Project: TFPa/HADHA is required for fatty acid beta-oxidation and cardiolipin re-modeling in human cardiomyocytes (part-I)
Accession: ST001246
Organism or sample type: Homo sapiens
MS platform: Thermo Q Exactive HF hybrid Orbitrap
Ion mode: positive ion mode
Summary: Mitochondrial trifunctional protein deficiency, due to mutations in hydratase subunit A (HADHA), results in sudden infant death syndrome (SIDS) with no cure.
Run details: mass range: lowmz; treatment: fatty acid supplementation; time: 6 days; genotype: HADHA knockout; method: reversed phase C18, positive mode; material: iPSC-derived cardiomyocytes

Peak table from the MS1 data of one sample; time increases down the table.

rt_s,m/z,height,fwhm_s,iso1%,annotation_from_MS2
106,452.3733,1.1e7,3,31,C27H50NO4+
111,426.3576,1.1e7,3,30,CAR 18:1; C25H47NO4 [M+H]+
112,149.0233,4.6e6,13,-,C8H5O3+
112,280.2634,1.6e8,3,19,C18H34NO+
112,325.3212,1.4e7,3,22,
112,559.5197,1.4e7,2,39,C36H67N2O2+
112,263.2369,8.7e6,3,20,C18H31O+
112,158.0270,5.5e6,5,-,
113,302.2453,1.7e7,3,18,
116,426.3576,7.0e7,3,28,CAR 18:1; C25H47NO4 [M+H]+
119,149.0233,4.8e6,7,-,C8H5O3+
119,302.2454,3.0e6,4,18,
124,524.3710,9.1e6,3,28,LPC 18:0; C26H54NO7P [M+H]+
125,452.3733,8.9e6,3,30,CAR 20:2; C27H49NO4 [M+H]+
127,149.0233,5.1e6,6,-,C8H5O3+
131,428.3732,1.2e8,3,27,
135,278.2454,2.8e6,3,14,
135,256.2634,5.8e7,3,17,C16H34NO+
135,511.5196,9.4e6,3,36,C32H67N2O2+
135,149.0233,5.8e6,9,-,C8H5O3+
137,301.1409,3.5e6,33,18,
139,454.3890,1.2e7,3,28,CAR 20:1; C27H51NO4 [M+H]+
142,324.2168,4.1e6,49,-,C18H30NO4+
145,327.3367,4.0e6,6,21,
146,149.0233,7.2e6,9,-,C8H5O3+
147,563.5507,2.4e8,3,40,C36H71N2O2+
147,304.2608,3.9e7,4,20,
148,282.2790,7.0e8,3,20,C18H36NO+
148,265.2525,7.2e6,3,19,C18H33O+
155,149.0233,6.8e6,3,-,C8H5O3+
161,149.0233,8.0e6,4,-,C8H5O3+
163,163.1328,2.8e6,29,-,
168,149.0233,7.5e6,7,-,C8H5O3+
171,149.0234,9.4e6,3,-,C8H5O3+
171,158.0270,6.6e6,58,-,
174,149.0234,8.7e6,3,-,C8H5O3+
178,367.2818,3.2e7,3,22,
178,149.0234,1.1e7,4,-,C8H5O3+
178,345.2999,2.8e6,3,22,
179,324.2169,5.4e6,36,20,C18H30NO4+
180,456.4047,3.1e6,3,30,CAR 20:0; C27H53NO4 [M+H]+
183,301.1410,7.4e6,7,18,
184,149.0233,1.4e7,6,-,C8H5O3+
184,163.1328,2.8e6,8,-,
185,306.2766,6.1e6,2,22,
185,284.2946,1.4e8,2,20,
185,567.5822,3.8e7,2,39,
186,381.2997,2.6e7,2,24,C23H41O4+
186,149.0233,1.8e7,4,-,C8H5O3+
187,416.3369,1.5e8,2,25,C23H46NO5+
187,421.2921,1.2e8,3,26,
187,339.2893,1.2e7,2,23,C21H39O3+
187,399.3103,6.0e6,3,26,C23H43O5+
187,444.3681,5.1e6,3,27,
187,437.2662,3.7e6,4,30,
187,819.5957,3.4e6,3,52,
187,479.2509,2.9e6,4,28,
189,163.1328,3.0e6,3,-,
190,149.0234,1.5e7,9,-,C8H5O3+
190,310.3104,1.0e7,2,22,
193,186.0581,7.3e6,12,-,
194,301.1410,8.6e6,10,18,
195,163.1328,2.9e6,10,-,
197,413.2662,5.1e6,10,25,
198,436.3419,3.2e6,11,27,
199,503.4569,6.3e6,2,35,C32H59N2O2+
200,902.3945,2.4e8,2,59,
200,885.3680,1.8e8,2,58,
200,902.8953,4.2e7,2,26,
200,972.4722,1.8e7,3,71,
200,930.4252,8.0e6,3,55,
200,986.4877,5.7e6,3,67,
202,907.3489,5.6e6,4,61,
204,149.0233,3.5e7,4,12,C8H5O3+
204,158.0270,7.8e6,35,7,
205,391.2842,2.1e8,2,27,
205,436.3419,3.2e7,3,28,
205,413.2660,3.9e7,3,26,
205,478.3890,2.1e7,3,33,
205,803.5433,1.2e7,2,54,
205,492.4046,8.5e6,3,35,C30H54NO4+
205,435.3217,3.1e6,3,34,
207,338.3416,5.5e6,3,24,
208,163.1328,3.0e6,8,-,
213,301.1410,8.9e6,11,17,
216,312.3260,6.4e6,3,20,C20H42NO+
217,149.0233,1.9e7,9,-,C8H5O3+
218,338.3416,3.9e6,3,24,FA 22:1 amide; C22H43NO [M+H]+
220,163.1328,3.0e6,11,-,
224,531.4884,3.4e6,3,34,C34H63N2O2+
225,149.0233,1.4e7,5,-,C8H5O3+
227,519.4883,3.9e6,3,36,C33H63N2O2+
228,149.0233,1.7e7,6,-,C8H5O3+
233,149.0233,1.7e7,4,-,C8H5O3+
233,337.2736,7.3e6,3,22,C21H37O3+
233,788.5436,5.7e6,3,50,C42H79NO10P+
233,793.4988,3.8e6,3,54,C42H75NaO10P+
234,163.1328,3.1e6,17,-,
239,163.1328,3.0e6,2,-,
240,280.1623,5.1e6,89,11,
240,149.0233,1.9e7,7,-,C8H5O3+
240,186.0581,8.2e6,50,-,
240,324.2168,6.4e6,44,21,C18H30NO4+
240,205.0859,5.8e6,88,14,C12H13O3+
243,158.0270,6.4e6,3,-,
246,149.0233,1.5e7,3,-,C8H5O3+
246,163.1328,3.4e6,13,-,
249,701.5593,4.2e6,4,44,C39H78N2O6P+
250,814.5593,3.3e6,3,48,C44H81NO10P+
250,678.5070,2.8e6,4,44,C36H72NO8P [M+H]+
251,869.3731,1.1e8,4,61,
251,886.3994,5.4e7,4,58,
252,439.3779,3.3e6,3,28,
252,956.4776,2.6e7,4,68,
252,790.5591,2.1e7,3,47,
252,339.2893,2.0e7,3,22,C21H39O3+
252,337.2736,1.8e7,3,21,C21H37O3+
252,914.4306,1.6e7,4,57,
252,474.4152,1.4e7,3,30,DG 24:0; C27H52O5 [M+NH4]+
252,970.4931,1.1e7,4,64,
252,773.5324,9.5e6,3,46,
252,891.3544,8.6e6,4,61,
252,479.3706,5.1e6,4,31,
252,257.2110,4.9e6,3,14,C15H29O3+
254,429.3725,9.5e6,3,34,C29H49O2+
254,795.5144,5.5e6,3,45,
256,599.5032,6.4e6,3,41,
256,876.5594,6.3e6,3,54,
256,881.5148,3.2e6,3,47,
256,859.5331,2.9e6,3,49,
257,754.5379,2.3e7,3,47,
257,704.5226,7.8e6,7,44,C38H74NO8P [M+H]+
258,163.1328,3.7e6,28,-,
260,149.0233,1.9e7,11,-,C8H5O3+
260,689.5593,8.2e6,2,43,
260,907.5304,3.2e6,4,51,C47H81O13P [M+Na]+
260,902.5752,1.0e7,3,55,PI 38:5; C47H81O13P [M+NH4]+
260,625.5189,8.7e6,3,46,C41H69O4+
260,885.5487,3.5e6,3,60,C47H81O13P [M+H]+
261,730.5384,6.7e7,3,44,C40H77NO8P+
265,130.1590,1.9e7,124,-,C8H20N+
265,149.0233,1.6e7,9,-,C8H5O3+
266,324.2168,4.8e6,23,-,C18H30NO4+
266,301.1409,3.6e6,13,19,
267,719.5700,4.1e6,4,49,C39H79N2O7P [M+H]+
268,780.5537,4.6e7,3,48,C44H78NO8P [M+H]+
268,806.5693,4.1e7,4,52,C46H81NO8P+
268,756.5537,3.2e7,6,47,
268,802.5357,4.2e6,3,52,C44H78NO8P [M+Na]+
268,828.5514,4.1e6,3,48,C46H80NO8P [M+Na]+
268,778.5358,2.9e6,6,43,C42H78NO8P [M+Na]+
273,782.5693,9.8e7,3,49,
273,804.5511,7.9e6,3,49,
276,339.2892,8.8e6,3,25,C21H39O3+
276,750.5638,6.8e6,3,45,
276,792.5746,4.7e6,4,57,C42H83NO10P+
276,775.5475,2.9e6,3,43,
277,703.5751,5.9e8,3,44,
277,756.5533,8.6e7,4,47,
277,730.5378,2.0e7,4,43,C40H77NO8P+
277,175.8904,6.2e6,3,-,
277,175.8954,4.1e6,3,-,
277,184.0733,3.7e6,3,5,
277,832.5851,2.8e6,4,62,C48H82NO8P [M+H]+
278,725.5566,1.5e7,5,40,
278,744.5538,6.1e6,3,44,C41H78NO8P [M+H]+
281,764.5584,4.8e6,5,45,PC O-36:6; C44H78NO7P [M+H]+
282,806.5690,1.3e7,5,49,C46H81NO8P+
282,728.5199,1.3e7,4,45,
283,706.5383,3.5e8,3,43,PC 30:0; C38H76NO8P [M+H]+
283,324.2167,4.6e6,8,-,C18H30NO4+
283,176.6312,3.7e6,3,11,
284,149.0233,1.7e7,4,-,C8H5O3+
284,729.5904,7.9e7,2,47,C41H82N2O6P+
284,776.5798,1.4e7,2,44,
284,836.5434,1.4e7,3,74,PS 40:6; C46H78NO10P [M+H]+
284,577.5188,8.1e6,3,47,C37H69O4+
284,790.5741,6.5e6,5,51,C46H81NO7P+
284,854.5750,4.5e6,3,53,
284,722.5121,3.5e6,3,37,
284,859.5304,3.2e6,2,53,
285,369.3514,3.3e7,3,27,C27H45+
286,832.5849,9.0e6,4,57,C48H82NO8P [M+H]+
286,792.5883,4.7e6,4,46,
286,754.5357,4.0e6,3,48,
286,909.5464,3.9e6,3,52,
287,732.5538,3.5e8,8,45,
287,279.1590,3.0e7,89,-,
287,149.0233,2.0e7,5,-,C8H5O3+
287,766.5738,1.0e7,3,46,C44H81NO7P+
287,858.5999,3.7e6,3,55,
287,183.1350,3.6e6,8,12,
288,904.5904,7.1e7,4,54,
288,627.5343,6.8e7,4,45,C41H71O4+
288,887.5640,3.0e7,4,47,
288,429.3723,3.2e6,5,35,C29H49O2+
290,782.5693,1.2e9,4,49,
290,705.5903,2.2e7,4,43,C39H82N2O6P+
290,195.6387,1.2e7,4,13,
290,195.6445,8.1e6,4,12,
290,195.8893,6.0e6,4,-,
290,195.8952,3.8e6,4,-,
291,762.5280,5.4e6,6,48,PS 34:1; C40H76NO10P [M+H]+
292,722.5116,1.2e7,3,45,C41H73NO7P+
292,804.5512,6.2e6,4,54,
292,141.0003,2.9e6,28,-,
293,603.5342,3.4e6,5,40,
293,880.5916,3.1e6,4,44,
294,808.5845,2.7e8,4,53,
294,838.5586,1.6e7,5,52,
294,812.5428,1.0e7,5,56,
294,749.5319,6.8e6,5,29,
294,736.5846,6.6e6,3,30,
294,577.5184,5.9e6,4,36,C37H69O4+
294,766.5580,5.8e6,3,43,C40H81NO10P+
294,202.1424,2.8e6,4,-,
295,758.5693,1.9e9,5,46,C42H81NO8P+
295,189.6388,2.0e7,5,12,
295,189.6443,1.3e7,5,-,
295,748.5275,1.1e7,6,-,C43H75NO7P+
295,717.5900,1.0e7,5,42,
295,189.8893,9.1e6,5,-,
296,189.8949,5.9e6,5,-,
296,184.0732,3.5e6,6,-,C5H15NO4P+
298,788.5427,1.5e7,4,47,PS 36:2; C42H78NO10P [M+H]+
298,834.6003,1.1e7,7,-,C48H84NO8P [M+H]+
298,780.5507,9.8e6,5,41,C42H80NO8P [M+Na]+
299,835.6033,5.8e6,6,-,
300,784.5850,6.9e8,3,48,
300,740.5224,4.6e7,3,45,PE 36:4; C41H74NO8P [M+H]+
300,196.1426,7.4e6,3,13,
300,196.3933,3.4e6,3,-,
300,720.5536,1.0e7,4,47,C39H79NO8P+
300,806.5663,9.2e6,4,48,
300,196.1484,4.5e6,3,14,
302,629.5499,3.2e6,5,48,
303,149.0233,1.7e7,8,-,C8H5O3+
303,692.5586,4.1e6,4,39,C38H79NO7P+
304,766.5386,7.7e7,4,48,C43H77NO8P+
305,766.5738,1.5e8,4,49,PC O-36:5; C44H80NO7P [M+H]+
305,716.5224,2.0e7,4,47,C39H75NO8P+
305,746.5693,1.8e7,4,49,
306,792.5539,7.7e6,4,46,
306,748.5273,1.4e7,4,45,
307,814.5589,3.7e7,3,48,
307,430.3799,2.7e7,3,45,
307,149.0233,1.9e7,5,10,C8H5O3+
307,429.3724,1.3e7,3,-,
307,716.5588,8.1e6,4,44,
307,205.0859,4.9e6,20,14,C12H13O3+
307,280.1623,4.8e6,21,-,
307,838.5587,4.4e6,4,53,
308,792.5897,1.1e8,3,53,PC O-38:6; C46H82NO7P [M+H]+
308,796.5837,6.2e6,3,56,C45H83NO8P+
308,391.2840,6.1e6,16,31,
308,186.0580,5.1e6,15,13,
308,810.6003,6.9e7,4,53,C46H84NO8P [M+H]+
308,742.5383,3.1e7,4,48,C41H77NO8P+
308,774.5431,5.5e6,4,50,C45H77NO7P+
309,812.6068,1.0e7,4,-,
309,818.6054,3.9e6,5,58,
311,768.5898,1.3e8,4,50,C44H82NO7P [M+H]+
311,742.5741,4.5e7,4,48,PC O-34:3; C42H80NO7P [M+H]+
311,790.5722,4.3e6,4,49,
312,130.1590,2.0e7,28,-,C8H20N+
313,629.5500,7.6e6,4,43,
313,718.5745,6.9e6,7,46,C40H80NO7P [M+H]+
313,906.6058,6.6e6,4,52,PI 38:3; C47H85O13P [M+NH4]+
313,860.6157,2.8e6,3,57,
313,772.5844,7.8e6,4,47,C43H82NO8P [M+H]+
313,889.5792,3.1e6,4,48,
314,794.6054,8.9e7,4,53,C46H84NO7P [M+H]+
314,753.5879,5.2e6,3,47,C41H83N2NaO6P+
315,731.6063,5.5e8,3,47,C41H84N2O6P+
315,724.5282,3.3e8,4,45,
315,810.6004,1.5e8,4,50,C46H84NO8P [M+H]+
315,784.5847,1.4e8,4,48,
315,182.8981,5.8e6,3,11,
315,820.6208,4.9e6,3,55,C48H86NO7P [M+H]+
315,182.9033,3.8e6,3,-,
315,181.1285,3.4e6,4,-,
315,746.5098,3.2e6,4,38,
315,834.5989,2.9e6,4,-,
317,744.5895,3.5e7,4,47,
318,840.5746,1.4e7,5,-,
319,734.5698,1.3e9,5,45,
319,183.6389,1.3e7,5,-,
319,183.6442,9.0e6,4,-,
319,841.5777,8.3e6,5,-,
319,768.5524,7.1e6,4,61,
319,183.8896,5.9e6,5,-,
319,756.5515,4.2e6,5,50,
319,183.8949,3.7e6,4,-,
320,836.6161,1.1e7,3,52,
320,750.5427,2.4e8,5,47,C43H77NO7P+
320,130.1590,1.4e7,5,-,C8H20N+
320,770.6041,7.8e6,3,53,
320,757.6215,4.3e6,3,47,C43H86N2O6P+
322,776.5579,1.1e7,3,38,C45H78NO7P [M+H]+
323,700.5278,1.1e7,5,43,C39H75NO7P+
323,184.0733,5.0e6,6,-,C5H15NO4P+
323,760.5852,2.8e9,5,46,C42H82NO8P [M+H]+
323,190.1427,2.9e7,5,12,
323,190.1483,1.9e7,5,-,
323,190.3933,1.4e7,5,-,
323,190.3988,8.4e6,5,-,
325,764.5952,9.0e6,5,-,
325,790.5585,9.4e7,3,50,
325,760.5037,1.9e7,5,40,
325,760.5201,1.4e7,5,46,
325,130.1590,1.0e7,4,-,C8H20N+
325,782.5659,7.5e6,7,38,C42H82NNaO8P+
325,798.6008,2.9e6,3,34,
326,579.5344,2.6e7,3,33,C37H71O4+
326,768.5790,1.3e7,3,41,
326,726.5432,9.3e6,4,43,C41H76NO7P [M+H]+
326,742.5378,5.5e6,5,-,C41H77NO8P+
326,810.6003,2.2e8,4,51,C46H84NO8P [M+H]+
326,770.6060,5.4e6,7,-,
328,786.6008,5.2e8,9,49,C44H85NO8P+
328,836.6159,2.0e7,4,57,
328,196.6466,5.6e6,9,12,
328,196.6524,3.3e6,9,13,
328,771.6095,2.9e6,6,28,
329,733.6217,7.1e6,4,53,C41H85N2O6P [M+H]+
330,538.5191,1.4e7,4,38,Cer 34:1;O2; C34H67NO3 [M+H]+
330,520.5086,4.8e6,4,42,Cer 34:1;O2; C34H67NO3 [M+H-H2O]+
330,738.5433,3.7e6,4,49,
330,692.5224,3.6e6,5,43,
330,794.5679,6.8e6,4,50,C45H81NO8P+
330,748.5850,6.5e6,4,45,C41H82NO8P [M+H]+
331,141.0003,3.1e6,28,-,
331,768.5528,1.6e7,4,46,
331,794.6048,1.3e7,7,47,PC O-38:5; C46H84NO7P [M+H]+
331,560.5033,5.0e6,3,38,
331,490.4251,4.7e7,4,37,alpha-TOCHOPHERYL ACETATE; C31H52O3 [M+NH4]+
331,473.3986,8.6e6,4,38,
331,768.5898,7.2e6,4,53,
331,518.4565,2.8e6,4,33,
333,726.5431,8.9e6,6,53,
333,808.5825,8.6e6,7,52,
333,786.6674,3.0e6,7,47,
334,718.5385,4.7e7,4,44,PE 34:1; C39H76NO8P [M+H]+
334,812.6158,4.3e7,6,49,C46H87NO8P+
335,149.0233,1.7e7,6,-,C8H5O3+
335,738.5433,6.1e6,4,43,C42H77NO7P+
335,820.6210,3.5e6,4,65,
336,718.5742,8.9e7,4,43,PC O-32:1; C40H80NO7P [M+H]+
337,768.5537,2.6e8,4,48,
338,744.5540,4.8e7,4,47,C41H79NO8P+
338,794.5686,1.8e7,4,53,C45H81NO8P+
338,796.6200,1.8e7,5,50,
338,748.5847,7.0e6,4,41,PC 33:0; C41H82NO8P [M+H]+
339,149.0233,1.7e7,4,-,C8H5O3+
340,744.5898,8.3e7,5,48,
341,720.5902,1.2e8,5,44,C40H83NO7P+
341,742.5722,3.0e6,3,49,
343,794.6055,2.6e7,5,57,C46H84NO7P [M+H]+
343,774.6001,1.3e7,5,42,
343,624.6398,3.2e6,4,42,
344,812.6161,9.8e7,5,51,C46H87NO8P+
344,149.0233,1.8e7,2,-,C8H5O3+
344,537.5352,1.6e7,4,39,
344,532.4392,3.0e6,5,30,
344,752.5583,9.4e7,4,48,
344,770.6051,2.4e7,5,49,
344,726.5432,1.5e7,4,48,
344,776.5579,3.5e6,3,51,
344,820.6210,3.2e6,4,63,
346,746.6060,2.3e8,4,48,
346,149.0233,2.0e7,4,-,C8H5O3+
346,842.5903,1.4e7,4,52,PS 40:3; C46H84NO10P [M+H]+
346,853.3775,4.7e6,3,64,
346,779.5775,4.7e6,5,-,
346,768.5878,4.4e6,5,52,
346,774.5394,3.3e6,5,54,
347,778.5740,9.4e6,5,-,C45H80NO7P [M+H]+
349,149.0233,2.4e7,3,-,C8H5O3+
349,676.5278,7.5e6,4,41,C37H74NO7P [M+H]+
349,796.6213,2.0e7,5,53,
349,772.6206,1.3e7,5,46,PC O-36:2; C44H86NO7P [M+H]+
350,663.4536,2.3e7,4,47,
350,750.5583,2.0e7,4,52,
350,552.5350,2.0e7,4,39,Cer 35:1;O2; C35H69NO3 [M+H]+
350,680.4803,1.1e7,4,49,
350,764.5739,8.6e6,4,56,
350,534.5243,6.3e6,4,39,C35H68NO2+
350,708.5124,5.0e6,4,47,
350,574.5169,4.8e6,4,42,
352,724.5252,3.1e6,3,48,
353,702.5434,5.9e7,4,43,C39H77NO7P+
353,770.5691,2.0e7,4,46,C43H81NO8P+
353,838.6318,1.9e7,4,50,
354,812.6163,3.8e7,4,51,PC 38:3; C46H86NO8P [M+H]+
354,752.5591,1.4e8,4,48,
354,759.6373,7.6e7,5,48,C43H87N2O6P [M+H]+
354,785.6527,1.6e7,4,50,C45H90N2O6P+
356,778.5742,1.5e7,4,53,
357,762.6005,1.5e8,3,47,PC 34:0; C42H84NO8P [M+H]+
357,728.5590,1.9e7,5,45,C41H78NO7P [M+H]+
